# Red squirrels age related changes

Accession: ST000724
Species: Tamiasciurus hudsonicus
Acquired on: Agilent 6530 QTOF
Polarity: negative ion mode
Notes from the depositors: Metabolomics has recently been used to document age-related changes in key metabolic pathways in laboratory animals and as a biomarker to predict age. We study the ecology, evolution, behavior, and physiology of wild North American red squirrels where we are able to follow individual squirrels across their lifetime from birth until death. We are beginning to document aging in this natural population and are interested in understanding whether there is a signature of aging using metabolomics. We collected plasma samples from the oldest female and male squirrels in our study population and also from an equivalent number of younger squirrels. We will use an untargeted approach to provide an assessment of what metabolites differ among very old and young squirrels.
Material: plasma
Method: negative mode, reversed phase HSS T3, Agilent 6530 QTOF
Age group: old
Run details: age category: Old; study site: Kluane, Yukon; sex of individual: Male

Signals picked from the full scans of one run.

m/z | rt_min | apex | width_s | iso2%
627.285 | 19.08 | 3.2e3 | 5 | -
481.207 | 19.08 | 2.9e3 | 5 | -
459.224 | 19.08 | 6.4e3 | 5 | -
326.215 | 19.08 | 1.8e3 | 5 | -
327.217 | 19.08 | 1.8e3 | 6 | -
163.897 | 19.09 | 2.2e3 | 63 | -
134.892 | 19.10 | 2.5e3 | 57 | -
439.196 | 19.11 | 2.0e3 | 5 | -
411.203 | 19.11 | 1.6e3 | 7 | -
399.202 | 19.13 | 4.9e3 | 7 | -
207.051 | 19.13 | 1.9e3 | 48 | -
477.250 | 19.13 | 6.2e3 | 6 | 13
495.260 | 19.14 | 4.1e3 | 6 | -
527.286 | 19.15 | 3.6e3 | 6 | -
180.973 | 19.15 | 2.7e3 | 138 | -
509.275 | 19.16 | 9.0e3 | 6 | -
257.176 | 19.16 | 3.9e3 | 6 | -
102.955 | 19.16 | 1.7e3 | 41 | -
491.232 | 19.16 | 1.7e3 | 11 | -
395.208 | 19.18 | 1.2e4 | 5 | -
297.206 | 19.18 | 2.6e3 | 5 | -
452.302 | 19.18 | 1.7e3 | 4 | -
335.222 | 19.19 | 2.1e3 | 6 | -
377.259 | 19.20 | 1.8e3 | 5 | -
387.286 | 19.21 | 8.7e3 | 5 | -
610.267 | 19.21 | 3.0e3 | 5 | -
657.314 | 19.25 | 7.4e3 | 8 | -
493.245 | 19.25 | 4.1e3 | 11 | -
329.233 | 19.28 | 8.5e3 | 5 | -
239.068 | 19.28 | 2.3e3 | 6 | -
333.206 | 19.30 | 2.7e3 | 5 | -
363.216 | 19.33 | 3.1e3 | 5 | -
335.222 | 19.34 | 1.8e3 | 7 | -
257.175 | 19.36 | 5.6e3 | 4 | -
445.246 | 19.37 | 2.4e3 | 6 | -
416.302 | 19.39 | 2.3e3 | 6 | -
471.242 | 19.41 | 1.8e3 | 12 | -
437.218 | 19.43 | 1.1e4 | 5 | 8
399.202 | 19.43 | 7.1e3 | 9 | -
635.343 | 19.43 | 2.8e3 | 7 | -
632.401 | 19.45 | 2.5e3 | 5 | -
541.293 | 19.46 | 4.1e3 | 5 | 45
471.257 | 19.46 | 1.9e3 | 4 | -
400.205 | 19.46 | 1.7e3 | 7 | -
409.165 | 19.47 | 5.7e3 | 6 | -
471.247 | 19.50 | 1.8e3 | 9 | -
628.312 | 19.51 | 3.3e3 | 7 | -
395.208 | 19.52 | 2.8e3 | 5 | -
630.326 | 19.53 | 1.0e4 | 5 | -
627.374 | 19.54 | 2.0e3 | 5 | -
625.358 | 19.56 | 4.3e3 | 6 | -
708.303 | 19.56 | 2.9e3 | 5 | -
477.251 | 19.57 | 2.8e3 | 7 | -
546.297 | 19.57 | 1.8e3 | 5 | -
525.270 | 19.59 | 3.7e3 | 5 | -
637.360 | 19.60 | 8.2e3 | 5 | -
297.207 | 19.60 | 7.1e3 | 5 | -
215.165 | 19.61 | 4.2e3 | 5 | -
521.240 | 19.62 | 4.7e3 | 5 | -
406.193 | 19.62 | 2.3e3 | 8 | -
813.391 | 19.62 | 1.8e3 | 8 | -
551.321 | 19.63 | 3.7e3 | 5 | -
509.275 | 19.63 | 8.4e3 | 7 | 10
269.176 | 19.63 | 5.3e3 | 5 | -
383.206 | 19.66 | 2.4e3 | 7 | -
611.375 | 19.68 | 3.6e3 | 5 | -
415.196 | 19.68 | 1.7e3 | 6 | -
995.658 | 19.68 | 3.0e3 | 4 | 59
657.314 | 19.69 | 3.9e3 | 8 | 13
311.222 | 19.73 | 3.2e3 | 5 | -
359.207 | 19.73 | 4.5e3 | 6 | 11
531.297 | 19.75 | 2.8e3 | 5 | -
505.302 | 19.75 | 1.7e3 | 5 | -
521.266 | 19.76 | 2.5e3 | 5 | -
376.207 | 19.76 | 1.8e3 | 8 | -
365.233 | 19.77 | 5.5e3 | 5 | -
637.359 | 19.78 | 5.2e3 | 6 | -
523.327 | 19.78 | 4.2e3 | 4 | -
609.362 | 19.78 | 1.7e3 | 9 | -
415.196 | 19.78 | 3.3e3 | 5 | -
175.022 | 19.78 | 2.1e3 | 38 | -
243.196 | 19.79 | 2.1e3 | 5 | -
315.196 | 19.79 | 1.7e3 | 5 | -
375.203 | 19.80 | 8.2e3 | 7 | -
479.191 | 19.80 | 1.8e3 | 5 | -
507.260 | 19.81 | 1.9e3 | 11 | -
497.277 | 19.84 | 5.5e3 | 7 | 12
233.154 | 19.85 | 4.6e3 | 5 | -
399.189 | 19.85 | 2.7e3 | 33 | -
239.164 | 19.86 | 1.0e4 | 4 | 5
395.208 | 19.86 | 8.3e3 | 8 | 7
305.137 | 19.86 | 4.8e3 | 5 | -
242.945 | 19.86 | 1.7e3 | 25 | -
371.207 | 19.88 | 4.6e3 | 5 | 9
242.948 | 19.90 | 1.7e3 | 4 | -
493.251 | 19.90 | 1.7e3 | 5 | -
639.375 | 19.91 | 9.8e3 | 5 | 11
303.158 | 19.91 | 3.0e3 | 5 | -
507.330 | 19.91 | 2.0e3 | 5 | -
484.263 | 19.91 | 1.8e3 | 3 | -
